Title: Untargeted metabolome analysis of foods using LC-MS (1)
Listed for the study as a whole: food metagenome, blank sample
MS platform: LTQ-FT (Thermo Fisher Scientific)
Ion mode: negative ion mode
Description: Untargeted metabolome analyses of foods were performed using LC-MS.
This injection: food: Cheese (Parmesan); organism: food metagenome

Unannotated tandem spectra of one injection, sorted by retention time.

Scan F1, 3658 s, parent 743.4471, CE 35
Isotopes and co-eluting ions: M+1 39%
	464.4725/100%
	611.3527/26%
	699.2797/7%
	665.3774/6%
	697.6946/6%
	707.4070/6%
	486.1938/5%
	610.2694/5%
	612.5301/5%
	441.3730/4%
	394.4379/4%
	689.1008/4%
	393.3859/4%
	712.1172/3%
	571.7028/3%
	628.4712/3%
	653.3259/3%
	275.2206/2%

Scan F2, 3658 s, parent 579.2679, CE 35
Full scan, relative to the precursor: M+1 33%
	278.1407/100%
	561.2234/7%

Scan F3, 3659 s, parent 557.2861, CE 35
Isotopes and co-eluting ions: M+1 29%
	278.1726/100%
	279.1361/14%

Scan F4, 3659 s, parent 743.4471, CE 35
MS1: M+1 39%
	465.4196/100%
	464.2592/21%
	700.7271/17%
	487.2368/9%
	702.5602/7%
	723.1269/6%
	723.9286/5%
	699.4169/5%
	722.4944/5%
	650.7647/5%
	329.0800/5%
	524.3353/4%
	639.5226/3%
	484.3210/3%
	726.5806/3%
	629.3813/3%
	697.8774/3%
	728.1023/3%

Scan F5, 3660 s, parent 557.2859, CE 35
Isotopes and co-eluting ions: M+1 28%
	278.1560/100%
	279.2053/4%

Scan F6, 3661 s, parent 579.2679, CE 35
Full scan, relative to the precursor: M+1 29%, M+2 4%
	278.1647/100%
	561.2549/5%

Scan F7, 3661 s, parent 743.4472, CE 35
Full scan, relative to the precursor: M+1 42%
	465.5016/100%
	464.0290/48%
	578.4290/9%
	556.0614/9%
	698.4982/7%
	676.2393/6%
	636.5894/6%
	612.8807/6%
	482.7462/6%
	365.0230/5%
	612.2110/5%
	426.2904/5%
	472.3668/5%
	708.2015/4%
	673.5510/2%
	596.4138/2%

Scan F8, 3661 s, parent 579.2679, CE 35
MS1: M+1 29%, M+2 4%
	278.1688/100%
	279.2355/12%
	561.2590/4%

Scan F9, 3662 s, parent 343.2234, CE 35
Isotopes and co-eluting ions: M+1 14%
	130.0396/100%
	212.1672/50%
	299.3293/23%
	226.1455/18%
	185.1420/14%
	194.1384/12%
	116.0118/11%
	325.2881/8%
	281.3536/6%
	326.2285/5%
	229.2748/5%
	199.1260/4%
	208.0751/4%
	168.0625/2%

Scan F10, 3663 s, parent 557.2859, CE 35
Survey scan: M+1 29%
	278.1752/100%
	279.2206/3%

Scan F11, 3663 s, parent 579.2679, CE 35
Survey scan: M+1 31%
	278.2402/100%
	561.3293/5%

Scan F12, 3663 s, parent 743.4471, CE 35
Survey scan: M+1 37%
	465.3568/100%
	612.4420/61%
	629.4063/51%
	464.3984/46%
	700.3213/29%
	654.5020/22%
	698.6077/21%
	473.7580/19%
	562.5035/16%
	385.2656/15%
	494.5768/14%
	716.7485/14%
	613.2566/12%
	353.3470/8%
	321.9753/8%
	440.2047/5%
	335.3167/4%
	726.4260/4%

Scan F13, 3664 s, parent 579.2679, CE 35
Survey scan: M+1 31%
	278.1815/100%
	279.1329/14%
	561.3392/5%

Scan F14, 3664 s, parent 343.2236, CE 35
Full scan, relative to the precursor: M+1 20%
	129.9701/100%
	212.0698/53%
	299.2926/29%
	226.0581/26%
	116.0040/21%
	194.1289/14%
	185.1605/11%
	208.0910/9%
	229.2064/8%
	325.3042/7%
	281.2705/3%

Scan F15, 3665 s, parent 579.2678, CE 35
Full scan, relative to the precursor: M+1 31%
	278.1622/100%
	279.2080/14%
	561.2880/4%

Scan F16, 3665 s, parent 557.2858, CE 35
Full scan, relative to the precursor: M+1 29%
	279.1691/100%
	278.1987/92%
	280.1688/64%
	513.3923/4%

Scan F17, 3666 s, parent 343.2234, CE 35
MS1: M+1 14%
	130.0041/100%
	212.1252/35%
	226.1876/32%
	299.2925/24%
	116.0548/23%
	185.2028/13%
	194.1127/11%
	229.2441/8%
	208.1631/8%
	325.2633/5%
	281.3176/3%

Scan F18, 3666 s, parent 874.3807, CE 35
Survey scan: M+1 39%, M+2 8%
	595.2781/100%
	577.3881/17%
	533.3982/4%
	481.2216/4%
	856.0817/4%

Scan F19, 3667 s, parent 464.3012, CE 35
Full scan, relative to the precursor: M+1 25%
	402.3883/100%
	446.3355/28%
	420.4036/15%
	400.4022/8%
	384.3724/4%

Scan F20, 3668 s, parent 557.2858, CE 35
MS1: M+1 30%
	279.1301/100%
	278.2055/77%
	280.1352/77%
	541.2556/2%

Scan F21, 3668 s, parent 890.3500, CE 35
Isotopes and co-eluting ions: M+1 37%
	611.3388/100%
	610.2850/38%
	609.4724/5%
	332.1190/5%

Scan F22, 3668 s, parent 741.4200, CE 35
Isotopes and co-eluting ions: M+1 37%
	610.3912/100%
	471.4531/15%
	383.3134/13%
	566.4245/9%
	393.4164/7%
	480.3876/6%
	340.3552/4%
	611.5314/4%
	570.6290/4%
	271.1860/3%
	511.3855/3%

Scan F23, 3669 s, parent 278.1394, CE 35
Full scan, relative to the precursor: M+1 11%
	130.0052/100%
	130.9851/73%
	165.0275/27%
	132.0706/26%
	235.1455/21%
	164.0212/21%
	147.9954/21%
	146.9289/15%
	236.1906/14%
	166.0292/9%
	149.0851/9%
	261.1707/3%
	218.1844/3%
	262.2227/3%
	217.1512/3%

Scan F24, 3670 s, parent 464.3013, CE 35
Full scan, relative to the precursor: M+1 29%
	402.3799/100%
	446.3549/27%
	420.4763/25%
	400.3557/7%
	384.3900/5%
	428.4560/3%
	421.2994/2%

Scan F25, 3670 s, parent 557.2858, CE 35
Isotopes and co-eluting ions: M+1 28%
	279.1924/100%
	278.1546/83%
	280.2244/66%
	541.4011/4%
	515.6504/2%

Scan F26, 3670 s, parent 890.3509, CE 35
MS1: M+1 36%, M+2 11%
	611.2928/100%
	610.1853/48%
	332.2524/10%
	592.2829/4%

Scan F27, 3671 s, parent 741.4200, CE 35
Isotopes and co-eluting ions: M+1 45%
	610.3702/100%
	383.3656/16%
	471.4123/16%
	566.4018/13%
	393.3961/8%
	480.4664/6%
	340.4059/6%
	611.4026/4%
	511.4259/3%
	570.4607/3%
	374.4023/3%
	365.2561/2%
	384.4172/2%
	697.4843/2%

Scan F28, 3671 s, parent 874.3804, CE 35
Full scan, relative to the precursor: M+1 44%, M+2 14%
	595.2631/100%
	577.3952/17%
	533.2408/5%
	481.2972/5%
	856.1093/4%

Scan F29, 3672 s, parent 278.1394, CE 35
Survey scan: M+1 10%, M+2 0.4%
	129.9966/100%
	163.9765/31%
	146.9522/26%
	234.1835/20%
	260.0322/3%
	217.1239/3%
	103.0238/2%

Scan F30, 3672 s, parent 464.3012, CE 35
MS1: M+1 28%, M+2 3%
	402.4487/100%
	446.4085/31%
	420.4344/17%
	400.3003/10%
	403.3893/4%
	384.4166/4%
	332.3334/3%
	278.2408/2%

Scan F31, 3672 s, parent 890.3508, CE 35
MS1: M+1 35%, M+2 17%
	611.3500/100%
	610.4950/43%
	332.0680/7%
	609.7214/4%

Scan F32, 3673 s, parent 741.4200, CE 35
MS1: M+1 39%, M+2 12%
	610.3921/100%
	471.3302/20%
	566.4714/13%
	383.2539/12%
	480.4409/10%
	393.3380/8%
	340.2065/6%
	570.4150/5%
	511.4543/5%
	611.4977/4%
	462.4324/3%
	697.3696/3%
	374.3615/3%
	365.4161/2%
	384.3505/2%

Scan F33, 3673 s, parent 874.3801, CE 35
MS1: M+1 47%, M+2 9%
	595.2582/100%
	577.2877/16%
	856.2921/4%
	533.3589/4%
	481.3224/3%

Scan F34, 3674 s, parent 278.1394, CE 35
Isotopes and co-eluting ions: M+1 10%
	129.9950/100%
	163.9915/34%
	147.0017/24%
	234.1979/19%
	260.1761/3%
	216.1440/2%

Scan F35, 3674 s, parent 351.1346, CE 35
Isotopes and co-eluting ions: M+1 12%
	307.2104/100%
	203.1211/92%
	289.1719/14%
	176.1391/12%
	185.0947/10%
	146.9703/10%
	186.0343/8%
	164.0895/6%
	333.1721/5%
	222.1091/4%
	158.0113/4%
	191.9848/3%
	129.9986/3%

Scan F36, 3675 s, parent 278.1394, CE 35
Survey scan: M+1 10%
	130.0681/100%
	131.0145/74%
	165.0333/33%
	235.1570/25%
	132.0885/25%
	164.0085/24%
	147.9713/22%
	146.9852/18%
	236.1968/13%
	166.0292/12%
	149.0158/8%
	234.2329/6%
	262.1398/3%
	84.9060/3%
	218.2064/3%
	261.0790/3%

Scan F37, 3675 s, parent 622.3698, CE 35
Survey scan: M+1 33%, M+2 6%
	343.2104/100%
	604.2990/5%
	278.2698/5%

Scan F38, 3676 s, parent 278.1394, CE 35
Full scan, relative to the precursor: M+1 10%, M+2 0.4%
	130.0311/100%
	164.0776/29%
	147.0250/24%
	234.2339/18%
	260.2622/3%
	216.0969/3%
	217.1681/2%

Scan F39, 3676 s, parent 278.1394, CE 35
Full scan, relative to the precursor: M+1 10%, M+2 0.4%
	130.0305/100%
	164.0134/33%
	147.0030/23%
	234.1759/17%
	130.9920/13%
	165.0495/6%
	235.2602/5%
	148.0463/4%
	260.2163/2%
	217.0732/2%

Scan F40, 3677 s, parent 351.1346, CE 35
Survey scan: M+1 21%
	307.2001/100%
	203.0559/89%
	289.1806/18%
	176.1354/15%
	147.1095/9%
	186.1344/8%
	185.0926/8%
	164.1247/7%
	222.1747/4%
	158.0172/3%
	333.2305/3%

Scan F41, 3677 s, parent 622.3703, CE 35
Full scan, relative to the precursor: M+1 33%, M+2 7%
	343.2361/100%
	278.2224/5%
	604.3143/5%

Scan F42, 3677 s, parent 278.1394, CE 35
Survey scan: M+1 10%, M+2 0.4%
	130.0605/100%
	131.0079/76%
	165.0231/30%
	132.0808/26%
	163.9923/24%
	147.9927/22%
	235.1531/21%
	146.9936/17%
	236.1910/16%
	166.1023/14%
	148.9871/9%
	234.2048/7%
	218.2583/4%
	262.2227/3%
	261.0108/3%
	217.2106/3%
	85.0239/2%

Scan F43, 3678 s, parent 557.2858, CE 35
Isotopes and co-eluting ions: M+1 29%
	278.1193/100%

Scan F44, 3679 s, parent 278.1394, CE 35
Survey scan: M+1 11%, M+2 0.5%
	129.9969/100%
	164.0098/30%
	146.9673/25%
	234.1458/16%
	131.0787/14%
	165.0443/6%
	235.1837/6%
	148.0469/5%
	217.1801/3%
	260.0635/2%

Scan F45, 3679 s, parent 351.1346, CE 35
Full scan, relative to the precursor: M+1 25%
	307.1955/100%
	203.0246/94%
	289.1247/20%
	176.0793/13%
	146.9756/9%
	184.9947/8%
	186.0740/7%
	164.0335/7%
	222.1803/4%
	158.0169/4%
	192.0232/2%
	333.3015/2%

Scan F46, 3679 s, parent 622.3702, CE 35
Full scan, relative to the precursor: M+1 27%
	343.2266/100%
	604.4019/9%
	278.3032/5%

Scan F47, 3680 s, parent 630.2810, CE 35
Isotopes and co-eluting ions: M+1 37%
	351.2067/100%
	278.1620/17%

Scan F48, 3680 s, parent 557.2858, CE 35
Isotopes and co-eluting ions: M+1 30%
	278.1537/100%

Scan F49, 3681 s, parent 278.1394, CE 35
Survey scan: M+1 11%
	130.0145/100%
	164.0186/29%
	146.9397/22%
	234.1218/16%
	131.0717/12%
	165.0705/5%
	235.1555/5%
	147.9669/4%
	260.1211/3%
	216.0618/3%
	84.9451/3%
	217.1990/2%

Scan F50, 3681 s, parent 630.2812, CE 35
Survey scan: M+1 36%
	351.2698/100%
	278.1956/19%

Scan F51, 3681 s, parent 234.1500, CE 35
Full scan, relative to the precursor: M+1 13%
	129.9841/100%

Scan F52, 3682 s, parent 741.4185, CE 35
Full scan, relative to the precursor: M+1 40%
	610.3906/100%
	611.5392/56%
	471.3844/18%
	383.2874/14%
	472.3973/13%
	480.3562/11%
	384.4119/8%
	566.4505/7%
	340.4165/7%
	567.4372/6%
	570.4526/5%
	481.4650/3%
	571.5146/3%
	365.2545/3%
	271.2231/3%
	462.4825/3%
	463.2261/3%
	341.3668/3%

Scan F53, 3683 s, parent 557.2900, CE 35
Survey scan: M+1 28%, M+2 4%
	278.1354/100%

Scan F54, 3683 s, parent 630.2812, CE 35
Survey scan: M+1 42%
	351.2847/100%
	278.2424/16%

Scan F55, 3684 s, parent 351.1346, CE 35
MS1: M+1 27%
	203.0725/100%
	307.2261/85%
	308.2057/47%
	204.0543/26%
	176.0523/14%
	289.1718/13%
	186.1158/11%
	185.0836/11%
	147.0606/11%
	290.2421/10%
	164.0648/8%
	177.0387/6%
	222.1306/5%
	158.0731/3%
	333.2604/3%
	192.1673/3%
	278.2894/3%
	165.0121/2%

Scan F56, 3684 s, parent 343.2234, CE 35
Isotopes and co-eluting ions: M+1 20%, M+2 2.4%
	226.0717/100%
	115.9831/98%
	129.9756/76%
	227.1010/37%
	208.1888/32%
	212.0361/28%
	299.2142/26%
	300.3365/17%
	117.0846/15%
	185.1937/14%
	131.0542/13%
	128.0029/12%
	213.1265/9%
	215.2544/9%
	194.1310/8%
	186.2217/5%
	195.0683/4%
	326.3734/4%

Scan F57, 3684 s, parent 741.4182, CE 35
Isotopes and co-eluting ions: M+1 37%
	610.4564/100%
	611.3949/68%
	567.4135/19%
	471.3083/15%
	566.4486/14%
	383.3227/13%
	384.4378/11%
	472.4316/10%
	463.2786/10%
	480.3618/10%
	365.1709/8%
	481.5696/5%
	512.3109/5%
	341.4044/4%
	340.2677/4%
	271.1745/3%
	538.7592/3%
	343.2678/3%

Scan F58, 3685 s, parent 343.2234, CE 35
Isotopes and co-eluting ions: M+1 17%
	226.0916/100%
	115.9536/73%
	130.0836/49%
	299.3446/31%
	208.1144/24%
	212.0733/21%
	229.1433/13%
	185.1700/13%
	194.1243/9%
	325.2172/6%
	281.2735/5%
	182.2144/4%

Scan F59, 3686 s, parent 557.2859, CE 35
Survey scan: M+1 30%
	278.1314/100%
	279.2474/9%

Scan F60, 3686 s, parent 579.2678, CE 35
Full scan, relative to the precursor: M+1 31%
	278.1590/100%
	561.2880/4%

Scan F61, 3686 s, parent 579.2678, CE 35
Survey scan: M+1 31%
	278.1678/100%
	279.1417/13%
	561.2563/4%

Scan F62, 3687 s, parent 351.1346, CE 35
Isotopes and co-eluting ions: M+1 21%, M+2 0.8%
	203.0920/100%
	307.2128/91%
	308.1998/48%
	204.0763/27%
	176.0278/15%
	289.1348/15%
	186.1457/10%
	147.0486/10%
	290.1917/9%
	184.9978/8%
	164.1005/5%
	158.0911/4%
	222.0436/4%
	334.1583/4%
	333.1692/3%
	278.1769/3%
	177.0050/3%
	148.0103/2%

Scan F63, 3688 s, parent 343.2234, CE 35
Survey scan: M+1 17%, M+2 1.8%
	226.0986/100%
	115.9104/71%
	129.9617/55%
	208.0876/30%
	299.2917/29%
	212.0983/28%
	185.0939/16%
	194.0961/12%
	229.1619/9%
	325.0624/7%
	182.1041/5%
	281.1989/4%

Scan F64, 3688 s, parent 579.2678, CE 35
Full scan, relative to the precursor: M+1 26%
	278.2377/100%
	561.3907/6%

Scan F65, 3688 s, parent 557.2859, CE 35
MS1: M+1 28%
	278.1623/100%
	279.2307/24%

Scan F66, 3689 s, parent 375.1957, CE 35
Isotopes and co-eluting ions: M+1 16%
	244.1061/100%
	129.9390/46%
	331.1624/28%
	226.0302/16%
	357.3013/15%
	148.0433/12%
	327.2776/11%
	260.1525/11%
	332.0756/9%
	178.0734/7%
	261.2478/7%
	261.9506/4%
	339.2503/4%
	356.2415/3%
	330.2089/3%
	295.3017/3%
	243.1020/2%
	313.2702/2%

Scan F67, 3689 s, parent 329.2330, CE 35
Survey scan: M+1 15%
	229.2137/100%
	311.3140/72%
	211.1092/67%
	293.3089/53%
	171.1582/49%
	309.3832/11%
	183.0854/7%
	209.2560/6%
	291.2530/5%
	201.1725/4%
	285.1471/3%
	185.1609/3%
	167.1585/3%
	155.1148/2%
	197.0575/2%
	137.0745/2%
	273.1413/2%
	193.2105/2%

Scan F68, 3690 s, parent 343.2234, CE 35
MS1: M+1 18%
	226.1513/100%
	115.9618/88%
	129.9991/73%
	299.2987/35%
	208.1482/34%
	212.1592/31%
	229.1688/18%
	185.2122/16%
	194.0937/12%
	281.2865/5%
	325.2187/5%
	182.1924/3%
	130.9286/2%

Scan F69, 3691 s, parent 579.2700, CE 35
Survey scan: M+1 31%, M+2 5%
	278.1595/100%
	561.3305/6%
	216.2253/2%

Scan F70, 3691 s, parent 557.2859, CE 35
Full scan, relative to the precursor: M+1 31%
	278.1641/100%
	279.2401/21%

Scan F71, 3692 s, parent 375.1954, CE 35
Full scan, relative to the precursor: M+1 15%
	244.1056/100%
	331.1307/38%
	130.0868/32%
	148.0149/23%
	226.1628/22%
	327.2551/11%
	261.2075/8%
	260.0991/8%
	178.1442/8%
	357.2054/8%
	208.2298/5%
	283.2603/4%
	262.0168/4%
	216.8913/4%
	329.0226/3%
	339.3742/3%
	245.1898/3%
	169.2062/2%

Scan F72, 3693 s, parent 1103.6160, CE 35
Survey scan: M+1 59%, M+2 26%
	1059.5840/100%
	928.5317/2%

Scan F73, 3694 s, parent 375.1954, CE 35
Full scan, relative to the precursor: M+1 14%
	244.1138/100%
	130.0601/37%
	331.3015/35%
	147.8883/30%
	226.0932/25%
	327.2810/13%
	178.0989/10%
	261.1504/8%
	208.1885/5%
	357.2639/5%
	283.2980/5%
	332.1680/4%
	217.1597/3%
	260.0356/3%
	330.2807/2%
	339.2369/2%

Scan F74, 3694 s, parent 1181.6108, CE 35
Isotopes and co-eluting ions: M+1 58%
	482.4070/100%
	1006.5785/93%
	826.4694/51%
	1163.5005/46%
	1050.4280/41%
	421.3632/24%
	833.4922/22%
	1119.7661/13%
	921.4983/12%
	946.4437/12%
	595.4965/10%
	680.3777/9%
	937.4415/9%
	776.4536/6%
	584.4402/6%
	758.3107/5%
	579.3943/5%
	1137.7494/5%
